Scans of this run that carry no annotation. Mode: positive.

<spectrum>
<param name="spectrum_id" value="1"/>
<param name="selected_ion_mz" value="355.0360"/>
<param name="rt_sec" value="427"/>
<mzs>109.063 109.103 122.977 135.121 167.142 183.117 229.057 253.219 263.238 266.994 311.110 326.354 327.347 336.270</mzs>
<intensities>26 23 35 56 100 32 21 54 25 84 29 60 32 32</intensities>
</spectrum>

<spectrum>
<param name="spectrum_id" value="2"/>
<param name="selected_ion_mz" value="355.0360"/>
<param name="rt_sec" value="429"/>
<mzs>67.054 105.073 123.115 134.112 136.115 161.132 175.153 176.153 212.153 226.179 268.002 283.266 296.294 313.327</mzs>
<intensities>98 67 65 65 100 51 53 77 51 60 42 60 49 93</intensities>
</spectrum>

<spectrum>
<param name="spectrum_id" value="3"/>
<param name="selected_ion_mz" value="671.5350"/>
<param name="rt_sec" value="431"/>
<mzs>209.115 335.216 339.288 371.249 379.284 391.259 571.383 583.401 584.394 584.427 632.395 653.471 654.475 655.500</mzs>
<intensities>6 7 6 6 5 7 6 100 20 10 5 25 21 5</intensities>
</spectrum>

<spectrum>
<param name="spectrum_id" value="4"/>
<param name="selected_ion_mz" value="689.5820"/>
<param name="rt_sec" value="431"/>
<mzs>163.072 185.001 316.221 378.268 431.287 550.379 553.397 559.382 559.410 630.333 640.490 676.190 687.479 687.517</mzs>
<intensities>33 99 49 42 31 42 57 100 36 31 37 36 37 48</intensities>
</spectrum>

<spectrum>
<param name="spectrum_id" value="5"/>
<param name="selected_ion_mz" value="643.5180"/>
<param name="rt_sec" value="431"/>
<mzs>83.082 125.098 145.025 149.060 213.152 250.103 293.209 351.256 415.364 467.390 507.329 553.493 627.556 633.346</mzs>
<intensities>33 48 49 36 40 39 34 100 42 41 34 58 39 73</intensities>
</spectrum>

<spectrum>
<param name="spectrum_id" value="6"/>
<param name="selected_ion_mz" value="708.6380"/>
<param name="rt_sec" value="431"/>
<mzs>262.252 263.237 263.258 355.296 528.495 528.517 530.531 546.508 546.535 547.530</mzs>
<intensities>100 4 19 4 5 16 9 4 8 6</intensities>
</spectrum>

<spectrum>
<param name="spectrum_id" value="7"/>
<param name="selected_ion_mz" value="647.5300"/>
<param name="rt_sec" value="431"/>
<mzs>140.004 147.117 220.129 222.143 251.128 263.229 278.229 287.248 301.262 306.256 318.236 337.276 350.276 533.413</mzs>
<intensities>57 41 47 41 44 52 41 100 46 47 71 86 47 62</intensities>
</spectrum>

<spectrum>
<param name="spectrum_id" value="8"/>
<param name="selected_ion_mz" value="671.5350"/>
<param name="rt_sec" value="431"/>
<mzs>151.114 335.210 355.214 380.106 391.252 474.334 503.368 531.375 542.379 555.397 583.395 584.412 653.462 654.482</mzs>
<intensities>22 26 23 19 19 23 24 31 22 23 100 31 18 22</intensities>
</spectrum>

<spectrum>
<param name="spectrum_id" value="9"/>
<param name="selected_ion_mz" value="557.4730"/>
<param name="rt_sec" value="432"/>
<mzs>93.078 242.193 258.238 259.206 277.214 279.232 427.366 472.339 521.442 522.417 523.438 539.440 539.460 540.451</mzs>
<intensities>52 52 29 91 54 79 37 32 100 40 34 100 94 71</intensities>
</spectrum>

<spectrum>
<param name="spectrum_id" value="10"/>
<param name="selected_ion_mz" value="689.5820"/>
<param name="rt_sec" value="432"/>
<mzs>121.101 185.010 191.028 219.072 245.263 312.226 353.161 409.292 433.287 434.283 495.263 502.327 531.358 640.485</mzs>
<intensities>32 68 33 30 48 33 43 30 100 51 54 34 37 37</intensities>
</spectrum>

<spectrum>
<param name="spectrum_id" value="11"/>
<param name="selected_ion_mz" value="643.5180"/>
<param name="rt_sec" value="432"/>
<mzs>81.072 165.127 177.056 318.207 318.250 352.251 365.202 437.137 448.886 467.379 519.191 553.500 585.467 624.527</mzs>
<intensities>73 65 100 55 76 78 72 88 100 78 59 88 59 59</intensities>
</spectrum>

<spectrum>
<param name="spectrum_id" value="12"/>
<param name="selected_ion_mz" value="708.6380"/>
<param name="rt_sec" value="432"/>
<mzs>262.254 263.257 283.264 516.505 528.510 528.534 529.522 530.533 546.519</mzs>
<intensities>100 23 9 4 13 4 6 5 12</intensities>
</spectrum>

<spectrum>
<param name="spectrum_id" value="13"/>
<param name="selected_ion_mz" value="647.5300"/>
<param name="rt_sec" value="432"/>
<mzs>161.131 178.113 184.076 206.123 291.189 295.217 318.227 318.246 337.268 338.281 531.392 616.425 631.522 647.537</mzs>
<intensities>61 100 53 44 44 55 79 51 85 97 62 60 78 60</intensities>
</spectrum>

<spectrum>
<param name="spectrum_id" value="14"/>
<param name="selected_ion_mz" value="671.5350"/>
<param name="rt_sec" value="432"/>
<mzs>335.220 391.245 505.160 542.391 556.402 569.398 571.387 583.395 584.391 611.472 631.376 639.343 653.480 668.420</mzs>
<intensities>7 8 7 11 9 8 12 100 33 7 7 7 25 18</intensities>
</spectrum>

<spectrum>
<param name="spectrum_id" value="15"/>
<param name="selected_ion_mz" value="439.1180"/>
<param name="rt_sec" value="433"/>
<mzs>67.059 133.103 149.132 159.118 172.116 172.988 173.130 187.141 204.102 229.159 261.093 284.251 315.168 439.125</mzs>
<intensities>91 69 54 66 90 73 61 54 100 62 63 55 91 76</intensities>
</spectrum>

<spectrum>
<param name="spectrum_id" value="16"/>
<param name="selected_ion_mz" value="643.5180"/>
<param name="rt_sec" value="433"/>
<mzs>171.061 199.097 244.217 254.158 307.190 308.278 351.251 352.258 514.372 574.451 599.422 606.316 613.442 628.354</mzs>
<intensities>17 18 58 44 85 27 100 54 21 30 30 19 18 17</intensities>
</spectrum>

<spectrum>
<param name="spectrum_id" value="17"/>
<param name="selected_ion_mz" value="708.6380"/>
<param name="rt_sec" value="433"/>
<mzs>262.253 263.258 280.268 284.292 516.521 528.515 529.532 530.523 531.555 546.525 547.522</mzs>
<intensities>100 16 8 4 5 14 6 6 5 9 6</intensities>
</spectrum>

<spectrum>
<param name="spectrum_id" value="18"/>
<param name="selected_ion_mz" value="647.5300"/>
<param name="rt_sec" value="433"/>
<mzs>159.117 170.003 206.117 220.132 221.137 314.278 335.225 336.251 339.287 501.455 517.389 552.509 615.504 631.385</mzs>
<intensities>48 60 66 65 67 92 85 100 67 53 52 46 92 59</intensities>
</spectrum>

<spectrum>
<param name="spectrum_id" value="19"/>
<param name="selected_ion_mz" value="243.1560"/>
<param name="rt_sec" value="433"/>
<mzs>83.061 105.072 124.082 124.091 131.085 133.859 134.101 150.137 159.115 161.137 172.113 173.136 187.149 210.094</mzs>
<intensities>24 58 51 88 18 100 24 32 80 32 41 30 59 21</intensities>
</spectrum>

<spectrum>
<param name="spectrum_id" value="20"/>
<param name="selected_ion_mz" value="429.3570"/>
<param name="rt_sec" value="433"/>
<mzs>109.062 165.090 175.118 253.199 257.189 261.241 312.292 313.248 341.277 393.337 393.359 400.328 411.367 412.365</mzs>
<intensities>36 30 43 18 22 84 28 40 67 47 23 21 100 44</intensities>
</spectrum>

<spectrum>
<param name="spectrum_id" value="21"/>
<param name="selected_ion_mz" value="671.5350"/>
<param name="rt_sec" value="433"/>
<mzs>329.214 335.219 391.246 542.386 543.392 555.403 583.357 583.395 584.394 585.566 632.410 639.366 653.465 655.484</mzs>
<intensities>9 11 15 18 14 11 11 100 46 11 9 13 26 13</intensities>
</spectrum>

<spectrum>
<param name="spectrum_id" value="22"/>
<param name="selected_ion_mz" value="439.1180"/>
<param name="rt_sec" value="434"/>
<mzs>83.086 187.146 222.123 249.204 283.246 301.207 341.284 357.166 358.147 367.312 399.093 423.317 424.328 437.296</mzs>
<intensities>22 20 100 24 20 18 34 23 25 23 18 34 23 34</intensities>
</spectrum>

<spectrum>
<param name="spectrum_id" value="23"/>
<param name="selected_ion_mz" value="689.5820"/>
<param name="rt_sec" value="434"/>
<mzs>184.071 409.263 559.391 629.340 630.344 640.497 659.288 687.542</mzs>
<intensities>71 59 50 59 100 49 49 39</intensities>
</spectrum>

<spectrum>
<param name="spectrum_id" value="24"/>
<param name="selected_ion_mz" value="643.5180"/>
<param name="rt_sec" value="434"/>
<mzs>81.071 142.088 184.077 227.124 333.198 349.244 351.253 365.190 553.488 562.385 563.402 566.425 610.340 625.462</mzs>
<intensities>12 10 10 7 9 12 100 8 7 14 9 8 14 8</intensities>
</spectrum>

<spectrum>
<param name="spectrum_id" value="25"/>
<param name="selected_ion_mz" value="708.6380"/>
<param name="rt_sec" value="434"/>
<mzs>250.254 262.253 263.256 528.517 529.520 530.522 546.538</mzs>
<intensities>5 100 25 5 6 8 6</intensities>
</spectrum>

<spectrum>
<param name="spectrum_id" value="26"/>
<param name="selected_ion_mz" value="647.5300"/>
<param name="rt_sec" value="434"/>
<mzs>117.071 161.136 183.073 220.133 318.241 334.223 335.227 336.263 365.272 455.341 491.331 502.400 508.365 601.474</mzs>
<intensities>21 19 22 100 47 31 46 19 27 20 25 20 27 31</intensities>
</spectrum>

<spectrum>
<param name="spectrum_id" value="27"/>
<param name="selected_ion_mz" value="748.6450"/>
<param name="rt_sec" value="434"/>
<mzs>343.815 433.195 610.452</mzs>
<intensities>100 74 63</intensities>
</spectrum>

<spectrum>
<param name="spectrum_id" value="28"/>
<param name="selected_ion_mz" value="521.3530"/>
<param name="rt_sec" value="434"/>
<mzs>211.098 362.040 461.305 480.355 481.281 481.324 482.359 483.342</mzs>
<intensities>34 43 29 31 59 100 31 61</intensities>
</spectrum>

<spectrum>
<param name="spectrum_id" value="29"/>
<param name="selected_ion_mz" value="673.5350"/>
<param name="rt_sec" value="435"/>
<mzs>184.074 300.069 335.219 435.413 473.207 542.408 584.383 584.413 585.401 586.168 631.415 632.406 640.313 671.444</mzs>
<intensities>90 28 29 33 64 45 63 100 44 38 34 36 31 38</intensities>
</spectrum>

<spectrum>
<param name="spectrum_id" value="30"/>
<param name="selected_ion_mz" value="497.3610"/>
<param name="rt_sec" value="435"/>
<mzs>285.230 289.179 313.268 317.190 327.175 381.272 455.192 455.310 459.292 459.323 479.334 489.804 491.767 497.359</mzs>
<intensities>1 2 1 1 1 1 2 1 2 1 1 1 1 100</intensities>
</spectrum>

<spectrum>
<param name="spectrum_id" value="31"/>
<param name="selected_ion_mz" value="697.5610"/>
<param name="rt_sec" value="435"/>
<mzs>177.120 261.174 311.296 319.226 401.269 417.262 418.272 513.342 637.469 637.512 638.461 638.494 657.380 678.603</mzs>
<intensities>19 18 38 57 15 90 22 23 100 29 22 37 19 18</intensities>
</spectrum>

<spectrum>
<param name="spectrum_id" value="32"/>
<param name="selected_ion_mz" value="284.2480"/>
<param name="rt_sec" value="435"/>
<mzs>139.116 150.031 152.144 171.153 184.038 201.177 227.086 229.152 241.070 242.241 251.126 267.279</mzs>
<intensities>26 26 21 19 23 52 22 100 30 23 30 38</intensities>
</spectrum>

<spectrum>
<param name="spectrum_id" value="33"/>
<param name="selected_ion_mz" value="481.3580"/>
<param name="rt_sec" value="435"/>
<mzs>123.082 174.149 298.245 309.290 311.298 329.239 396.297 397.306 398.309 399.329 440.314 441.286 443.295 481.363</mzs>
<intensities>2 4 2 2 2 2 3 4 1 2 2 2 2 100</intensities>
</spectrum>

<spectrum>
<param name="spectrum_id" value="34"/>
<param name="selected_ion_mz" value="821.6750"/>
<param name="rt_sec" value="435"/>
<mzs>145.029 163.041 177.048 209.162 339.283 403.755 428.251 507.369 518.111 523.324 539.312 632.494 649.486 658.510</mzs>
<intensities>71 23 52 18 36 17 29 23 19 100 39 18 22 27</intensities>
</spectrum>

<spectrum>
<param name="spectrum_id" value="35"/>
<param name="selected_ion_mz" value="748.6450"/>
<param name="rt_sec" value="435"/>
<mzs>145.021 278.250 580.495 600.391 732.259 746.234 748.642</mzs>
<intensities>62 85 100 63 63 66 59</intensities>
</spectrum>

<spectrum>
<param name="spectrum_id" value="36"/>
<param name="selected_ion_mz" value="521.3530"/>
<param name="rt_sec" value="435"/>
<mzs>121.102 209.078 245.093 246.155 254.278 269.266 285.311 312.245 349.094 480.393 481.284 481.316 483.312 483.431</mzs>
<intensities>11 15 8 24 8 29 14 10 24 17 100 37 19 13</intensities>
</spectrum>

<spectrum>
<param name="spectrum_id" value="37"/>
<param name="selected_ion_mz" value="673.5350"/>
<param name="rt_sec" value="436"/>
<mzs>334.138 335.218 339.161 340.307 351.133 397.156 461.200 536.415 543.401 583.398 583.413 631.400 632.409 660.526</mzs>
<intensities>28 63 28 100 34 52 30 61 58 79 30 55 44 73</intensities>
</spectrum>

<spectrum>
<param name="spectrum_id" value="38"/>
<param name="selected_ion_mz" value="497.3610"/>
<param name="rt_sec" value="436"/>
<mzs>89.061 177.113 289.179 290.183 299.179 333.236 403.241 415.084 422.308 455.319 457.322 459.297 479.343 497.360</mzs>
<intensities>1 1 1 1 2 1 2 1 1 1 1 2 1 100</intensities>
</spectrum>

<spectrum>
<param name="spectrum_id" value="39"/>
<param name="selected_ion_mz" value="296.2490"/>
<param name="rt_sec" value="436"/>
<mzs>91.081 95.084 100.080 109.097 115.964 128.107 215.896 237.169 256.262 257.268 261.262 279.261 279.291 280.273</mzs>
<intensities>11 13 10 13 10 10 10 10 100 12 22 12 28 10</intensities>
</spectrum>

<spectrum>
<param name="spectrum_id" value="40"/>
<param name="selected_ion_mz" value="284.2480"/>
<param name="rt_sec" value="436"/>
<mzs>74.062 107.084 130.125 157.103 165.086 171.117 185.129 187.149 188.149 199.151 200.203 229.154 242.244 249.239</mzs>
<intensities>50 31 37 80 33 87 49 59 31 40 30 50 100 52</intensities>
</spectrum>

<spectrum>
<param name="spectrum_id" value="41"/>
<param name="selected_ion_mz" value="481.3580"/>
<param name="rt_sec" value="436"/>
<mzs>107.087 142.123 174.154 227.125 283.176 311.296 329.243 384.354 395.296 397.293 397.310 398.295 441.261 481.364</mzs>
<intensities>2 10 4 2 2 7 2 5 2 3 11 7 2 100</intensities>
</spectrum>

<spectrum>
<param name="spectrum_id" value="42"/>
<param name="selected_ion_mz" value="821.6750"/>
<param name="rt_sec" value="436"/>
<mzs>104.104 175.102 177.063 263.251 311.095 408.166 417.244 465.347 511.307 523.323 524.312 539.302 687.666 754.470</mzs>
<intensities>29 26 30 76 39 32 33 21 27 100 22 24 24 21</intensities>
</spectrum>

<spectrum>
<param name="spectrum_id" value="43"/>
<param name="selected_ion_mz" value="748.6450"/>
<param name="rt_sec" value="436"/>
<mzs>91.054 173.075 289.185 411.313 483.360 587.515 633.389 637.468 680.263 697.597 714.482 729.565 730.871 746.504</mzs>
<intensities>35 34 53 28 29 50 47 53 41 29 31 28 100 45</intensities>
</spectrum>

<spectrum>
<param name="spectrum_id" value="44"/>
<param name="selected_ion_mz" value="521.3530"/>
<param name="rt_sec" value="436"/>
<mzs>95.091 133.088 227.140 248.237 268.120 293.218 317.103 397.116 399.124 480.326 481.239 482.288 483.355 505.398</mzs>
<intensities>100 29 27 35 26 27 34 28 31 41 54 26 33 37</intensities>
</spectrum>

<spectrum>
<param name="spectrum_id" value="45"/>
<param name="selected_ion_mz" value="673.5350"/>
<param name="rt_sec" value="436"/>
<mzs>183.993 184.075 285.099 295.293 313.279 331.097 391.247 392.257 517.388 545.228 562.432 631.370 654.476 655.483</mzs>
<intensities>38 96 28 22 25 32 52 100 24 28 25 58 24 37</intensities>
</spectrum>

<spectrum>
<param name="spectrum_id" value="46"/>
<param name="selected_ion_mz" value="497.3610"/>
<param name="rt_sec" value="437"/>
<mzs>170.132 177.107 289.181 356.223 357.237 389.225 398.269 422.306 445.287 459.293 473.063 478.317 479.355 497.360</mzs>
<intensities>1 1 3 1 1 1 1 1 1 1 1 1 1 100</intensities>
</spectrum>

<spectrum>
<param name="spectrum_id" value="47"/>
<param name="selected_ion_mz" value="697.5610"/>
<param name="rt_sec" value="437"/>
<mzs>91.050 271.095 301.216 351.258 417.254 417.275 418.249 514.339 514.357 597.478 637.468 637.492 638.477 680.474</mzs>
<intensities>18 18 22 21 27 19 27 19 30 28 89 100 28 41</intensities>
</spectrum>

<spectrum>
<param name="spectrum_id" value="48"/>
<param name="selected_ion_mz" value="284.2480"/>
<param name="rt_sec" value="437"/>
<mzs>69.072 100.974 118.994 119.080 130.154 139.052 157.158 161.129 161.147 173.094 201.160 211.137 267.210</mzs>
<intensities>64 69 47 47 52 46 100 75 58 42 50 50 58</intensities>
</spectrum>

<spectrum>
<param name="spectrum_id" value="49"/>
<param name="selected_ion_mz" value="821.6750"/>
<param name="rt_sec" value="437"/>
<mzs>145.029 151.038 164.037 177.056 263.167 361.148 385.234 523.323 525.382 528.372 587.391 718.444 725.422 745.522</mzs>
<intensities>50 19 19 100 21 33 18 92 21 40 18 28 58 22</intensities>
</spectrum>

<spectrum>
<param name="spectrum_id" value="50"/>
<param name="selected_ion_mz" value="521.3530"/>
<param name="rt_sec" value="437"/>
<mzs>238.155 267.202 275.242 293.206 371.256 377.276 428.356 462.350 479.316 479.366 480.313 483.318 483.340 502.391</mzs>
<intensities>14 13 16 14 18 14 27 13 24 15 12 30 100 12</intensities>
</spectrum>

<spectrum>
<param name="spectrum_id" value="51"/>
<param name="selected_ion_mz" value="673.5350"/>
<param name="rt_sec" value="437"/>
<mzs>184.070 184.083 185.083 275.200 277.293 335.218 339.256 340.255 390.250 633.486 634.443 655.446 664.171 671.479</mzs>
<intensities>55 48 54 100 46 43 41 71 47 44 38 95 66 71</intensities>
</spectrum>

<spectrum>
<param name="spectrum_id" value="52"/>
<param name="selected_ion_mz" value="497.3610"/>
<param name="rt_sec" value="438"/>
<mzs>259.164 289.174 371.255 389.229 397.269 439.320 465.336 479.344 480.354 497.360</mzs>
<intensities>1 3 1 1 1 1 1 3 1 100</intensities>
</spectrum>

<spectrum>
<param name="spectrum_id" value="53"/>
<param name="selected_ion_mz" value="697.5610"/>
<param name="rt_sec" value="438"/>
<mzs>145.104 263.248 302.220 319.233 401.273 417.252 417.273 513.348 637.475 637.513 638.486 650.545 656.511 657.440</mzs>
<intensities>37 30 40 44 27 80 47 28 100 35 92 26 56 31</intensities>
</spectrum>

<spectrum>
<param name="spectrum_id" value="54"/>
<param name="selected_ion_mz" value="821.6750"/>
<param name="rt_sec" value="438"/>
<mzs>145.034 177.056 293.211 318.201 523.312 523.339 524.345 539.315 540.323 551.552 637.475 662.383 694.733 782.444</mzs>
<intensities>40 49 38 40 89 95 42 100 55 32 63 44 41 46</intensities>
</spectrum>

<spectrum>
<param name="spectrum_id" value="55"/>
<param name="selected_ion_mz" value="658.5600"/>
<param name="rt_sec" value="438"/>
<mzs>301.214 319.224 339.289 375.252 376.255</mzs>
<intensities>37 100 25 83 24</intensities>
</spectrum>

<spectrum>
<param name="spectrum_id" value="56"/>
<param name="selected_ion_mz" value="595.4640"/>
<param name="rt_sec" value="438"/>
<mzs>299.198 315.193 317.207 319.225 525.349 577.403 577.432 578.430 579.425</mzs>
<intensities>25 27 100 67 28 47 97 34 26</intensities>
</spectrum>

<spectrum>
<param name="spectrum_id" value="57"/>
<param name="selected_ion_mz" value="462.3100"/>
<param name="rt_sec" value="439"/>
<mzs>161.097 185.018 299.225 304.229 409.317 453.296</mzs>
<intensities>53 69 42 43 100 68</intensities>
</spectrum>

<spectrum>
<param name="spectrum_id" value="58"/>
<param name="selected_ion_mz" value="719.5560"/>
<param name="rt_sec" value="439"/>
<mzs>231.178 369.145 377.261 380.327 381.257 659.486 659.521 660.518 678.172 719.547</mzs>
<intensities>1 2 2 2 1 2 6 2 2 100</intensities>
</spectrum>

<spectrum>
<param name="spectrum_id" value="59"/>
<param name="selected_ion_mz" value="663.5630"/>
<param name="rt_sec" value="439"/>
<mzs>184.077 194.116 325.223 325.245 333.224 407.170 407.293 489.322 621.406 624.406 625.408 626.501 628.549 661.429</mzs>
<intensities>100 36 29 38 41 38 32 87 42 56 42 30 41 78</intensities>
</spectrum>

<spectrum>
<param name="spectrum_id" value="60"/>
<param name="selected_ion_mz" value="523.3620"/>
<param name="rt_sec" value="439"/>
<mzs>319.226 427.385 481.304 481.330 481.369 482.290 482.330 483.342 483.360 485.325 485.359 486.346 486.366 523.359</mzs>
<intensities>6 5 5 14 6 21 9 6 18 7 100 8 5 82</intensities>
</spectrum>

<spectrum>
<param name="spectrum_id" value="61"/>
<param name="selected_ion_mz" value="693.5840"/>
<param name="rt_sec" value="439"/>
<mzs>199.151 225.093 241.098 380.290 381.255 415.243 513.351 614.430 614.597 633.511 635.522 636.464 637.488 652.233</mzs>
<intensities>29 25 29 34 32 44 43 52 44 100 29 33 76 32</intensities>
</spectrum>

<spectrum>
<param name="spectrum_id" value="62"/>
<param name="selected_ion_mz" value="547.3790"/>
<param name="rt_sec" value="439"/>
<mzs>209.079 262.257 263.254 263.288 265.105 280.270 295.241 467.274 506.169 506.322 507.296 507.350 509.350</mzs>
<intensities>27 100 40 14 29 18 62 17 29 12 20 37 16</intensities>
</spectrum>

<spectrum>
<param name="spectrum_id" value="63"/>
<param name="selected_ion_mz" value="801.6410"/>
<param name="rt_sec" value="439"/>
<mzs>225.131 433.346 521.304 522.307 622.487 786.665 801.637</mzs>
<intensities>10 9 100 47 11 8 23</intensities>
</spectrum>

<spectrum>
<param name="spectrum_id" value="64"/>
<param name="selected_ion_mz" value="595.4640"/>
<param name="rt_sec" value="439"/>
<mzs>299.192 317.207 319.225 577.415 577.438 578.432</mzs>
<intensities>43 49 59 100 31 34</intensities>
</spectrum>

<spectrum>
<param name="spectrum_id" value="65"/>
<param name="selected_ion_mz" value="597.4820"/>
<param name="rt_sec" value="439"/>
<mzs>317.209 317.222 317.255 319.226 339.289 525.444 525.469 526.470 543.480 544.475 578.430 579.432 581.505 595.421</mzs>
<intensities>48 23 23 69 43 36 31 21 100 22 33 43 23 22</intensities>
</spectrum>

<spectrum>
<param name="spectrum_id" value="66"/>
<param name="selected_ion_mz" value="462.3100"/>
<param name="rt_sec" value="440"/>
<mzs>158.979 163.082 233.191 291.166 299.240 329.916 335.114 383.156 401.309 420.293 423.186 424.295 425.352 447.368</mzs>
<intensities>42 88 36 62 36 33 50 100 44 56 47 36 58 38</intensities>
</spectrum>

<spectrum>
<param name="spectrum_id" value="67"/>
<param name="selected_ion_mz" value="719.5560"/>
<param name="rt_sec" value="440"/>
<mzs>217.199 231.127 337.298 381.261 409.135 535.365 561.371 659.511 659.706 660.517 661.526 703.449</mzs>
<intensities>32 14 15 77 15 28 19 100 21 30 18 18</intensities>
</spectrum>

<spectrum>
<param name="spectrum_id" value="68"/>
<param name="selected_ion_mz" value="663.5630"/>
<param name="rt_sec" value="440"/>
<mzs>184.075 235.095 266.107 333.205 381.270 385.149 489.310 491.326 505.362 518.380 535.270 549.305 590.389 624.417</mzs>
<intensities>100 50 24 48 44 45 37 78 24 26 61 75 29 87</intensities>
</spectrum>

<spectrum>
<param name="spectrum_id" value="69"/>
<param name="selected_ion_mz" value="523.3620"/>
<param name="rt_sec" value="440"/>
<mzs>481.341 481.367 482.353 483.332 485.360 486.358 514.370 523.366</mzs>
<intensities>5 6 7 6 100 10 8 52</intensities>
</spectrum>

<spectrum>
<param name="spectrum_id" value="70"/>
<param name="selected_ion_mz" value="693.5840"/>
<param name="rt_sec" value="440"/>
<mzs>151.096 356.250 381.256 437.292 507.366 513.352 538.286 567.337 633.510 637.340 637.467 653.380 657.504 663.323</mzs>
<intensities>24 71 57 30 26 37 27 26 90 25 100 39 28 38</intensities>
</spectrum>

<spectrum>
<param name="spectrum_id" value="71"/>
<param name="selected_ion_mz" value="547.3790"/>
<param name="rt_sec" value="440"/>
<mzs>128.064 209.078 262.248 263.258 267.116 455.343 457.353 505.342 506.365 507.327 507.351 508.345 521.343 521.542</mzs>
<intensities>33 29 100 41 72 25 23 75 30 32 36 51 29 32</intensities>
</spectrum>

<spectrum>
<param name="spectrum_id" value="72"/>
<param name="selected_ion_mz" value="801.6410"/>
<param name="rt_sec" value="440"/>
<mzs>127.909 521.309 521.464 522.313 801.632</mzs>
<intensities>7 100 4 11 5</intensities>
</spectrum>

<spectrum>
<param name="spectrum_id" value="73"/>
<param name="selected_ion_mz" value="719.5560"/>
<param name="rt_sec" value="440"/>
<mzs>380.322 380.339 381.261 382.269 437.272 461.329 465.207 546.374 659.513 660.529 674.502 701.529 716.184 717.503</mzs>
<intensities>18 9 27 15 15 10 11 12 100 15 8 9 17 18</intensities>
</spectrum>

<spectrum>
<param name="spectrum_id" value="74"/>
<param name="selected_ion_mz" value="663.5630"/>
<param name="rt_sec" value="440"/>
<mzs>184.069 353.239 383.222 394.038 409.267 410.317 418.319 491.321 503.350 621.400 624.569 625.423 628.526 661.418</mzs>
<intensities>51 64 70 47 51 46 88 47 48 52 100 86 71 47</intensities>
</spectrum>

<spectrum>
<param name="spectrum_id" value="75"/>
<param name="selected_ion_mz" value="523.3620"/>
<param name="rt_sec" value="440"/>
<mzs>279.232 283.278 284.273 353.268 480.160 481.371 482.335 483.286 483.375 483.396 485.357 486.357 493.332 523.359</mzs>
<intensities>12 25 30 14 24 17 18 12 30 12 100 23 15 48</intensities>
</spectrum>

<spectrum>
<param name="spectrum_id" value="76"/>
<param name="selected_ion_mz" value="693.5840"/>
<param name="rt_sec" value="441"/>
<mzs>125.099 153.993 155.075 311.292 413.253 417.262 513.351 527.253 633.487 634.495 638.335 657.512 660.581 675.460</mzs>
<intensities>27 36 100 62 29 67 44 26 31 31 25 30 27 64</intensities>
</spectrum>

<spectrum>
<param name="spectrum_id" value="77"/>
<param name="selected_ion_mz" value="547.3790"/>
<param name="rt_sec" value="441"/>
<mzs>109.103 176.162 209.189 240.134 262.255 267.084 311.281 359.221 394.312 432.346 485.440 485.709 507.326 508.369</mzs>
<intensities>58 53 76 62 92 58 67 73 62 53 78 100 66 53</intensities>
</spectrum>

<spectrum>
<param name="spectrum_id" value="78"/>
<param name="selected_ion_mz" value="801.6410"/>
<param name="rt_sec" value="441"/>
<mzs>244.127 436.271 521.310 522.307</mzs>
<intensities>5 4 100 21</intensities>
</spectrum>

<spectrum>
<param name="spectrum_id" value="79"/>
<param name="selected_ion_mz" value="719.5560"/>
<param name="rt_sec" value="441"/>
<mzs>134.094 147.075 195.095 369.322 378.309 380.323 381.239 437.277 659.513 660.513 660.541 661.516 672.492 717.521</mzs>
<intensities>27 34 20 32 33 19 21 53 100 54 53 51 26 63</intensities>
</spectrum>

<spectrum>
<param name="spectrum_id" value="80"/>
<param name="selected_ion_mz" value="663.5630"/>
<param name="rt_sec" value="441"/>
<mzs>145.104 214.114 338.277 387.023 409.181 477.330 491.325 506.359 573.293 623.414 624.473 625.414 644.518 646.469</mzs>
<intensities>16 30 60 17 36 40 100 18 20 17 17 26 19 20</intensities>
</spectrum>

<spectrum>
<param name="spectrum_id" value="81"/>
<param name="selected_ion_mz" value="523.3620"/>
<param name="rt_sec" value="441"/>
<mzs>131.084 193.087 195.130 245.090 270.282 282.272 283.265 284.273 325.281 346.309 425.353 485.358 486.385 523.369</mzs>
<intensities>14 20 14 13 14 13 18 100 13 15 12 82 34 58</intensities>
</spectrum>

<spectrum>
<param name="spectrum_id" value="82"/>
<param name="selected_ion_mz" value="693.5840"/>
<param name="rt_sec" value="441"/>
<mzs>149.123 155.075 175.147 184.068 261.217 334.131 413.248 569.314 596.531 604.390 611.358 633.514 691.499 691.739</mzs>
<intensities>46 61 53 34 31 49 48 33 45 43 33 67 39 100</intensities>
</spectrum>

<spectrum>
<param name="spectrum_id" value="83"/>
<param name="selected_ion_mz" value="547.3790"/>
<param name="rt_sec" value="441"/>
<mzs>133.084 235.094 262.254 262.305 290.142 311.295 378.280 413.275 453.302 456.355 468.310 475.322 545.409 545.509</mzs>
<intensities>96 77 99 43 31 100 31 31 32 32 44 40 53 41</intensities>
</spectrum>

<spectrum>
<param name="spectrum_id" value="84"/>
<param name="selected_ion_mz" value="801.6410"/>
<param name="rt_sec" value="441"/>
<mzs>521.308 522.306</mzs>
<intensities>100 29</intensities>
</spectrum>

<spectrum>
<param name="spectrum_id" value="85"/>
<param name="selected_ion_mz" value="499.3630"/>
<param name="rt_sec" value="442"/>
<mzs>498.361 499.361</mzs>
<intensities>3 100</intensities>
</spectrum>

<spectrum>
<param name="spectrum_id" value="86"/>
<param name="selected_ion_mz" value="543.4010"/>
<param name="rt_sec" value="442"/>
<mzs>543.387</mzs>
<intensities>100</intensities>
</spectrum>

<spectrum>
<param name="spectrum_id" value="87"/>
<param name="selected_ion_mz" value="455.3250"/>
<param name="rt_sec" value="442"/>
<mzs>455.335</mzs>
<intensities>100</intensities>
</spectrum>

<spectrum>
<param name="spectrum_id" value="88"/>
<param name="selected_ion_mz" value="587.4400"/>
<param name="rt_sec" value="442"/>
<mzs>133.102 241.192 271.178 277.215 479.267</mzs>
<intensities>33 43 36 100 37</intensities>
</spectrum>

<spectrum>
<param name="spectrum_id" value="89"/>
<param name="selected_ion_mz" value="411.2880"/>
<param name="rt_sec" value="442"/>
<mzs>197.137 214.159</mzs>
<intensities>100 66</intensities>
</spectrum>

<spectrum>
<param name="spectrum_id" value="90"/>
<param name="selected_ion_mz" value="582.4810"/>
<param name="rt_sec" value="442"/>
<mzs>55.052 89.062 97.027 133.082 145.103 173.139 283.261 284.266 371.229 550.370 564.507 564.539 565.430 565.546</mzs>
<intensities>4 8 5 4 5 25 100 16 4 11 7 13 4 9</intensities>
</spectrum>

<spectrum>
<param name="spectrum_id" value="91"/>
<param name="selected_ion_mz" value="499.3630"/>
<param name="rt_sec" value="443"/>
<mzs>498.366 498.433 499.360</mzs>
<intensities>5 1 100</intensities>
</spectrum>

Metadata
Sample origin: Lecanicillium psalliotae
Acquired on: Xevo TQ MS
Study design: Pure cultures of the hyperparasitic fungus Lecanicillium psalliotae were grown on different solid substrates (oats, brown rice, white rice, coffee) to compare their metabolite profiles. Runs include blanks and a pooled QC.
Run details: medium: brown rice; strain: H35
Data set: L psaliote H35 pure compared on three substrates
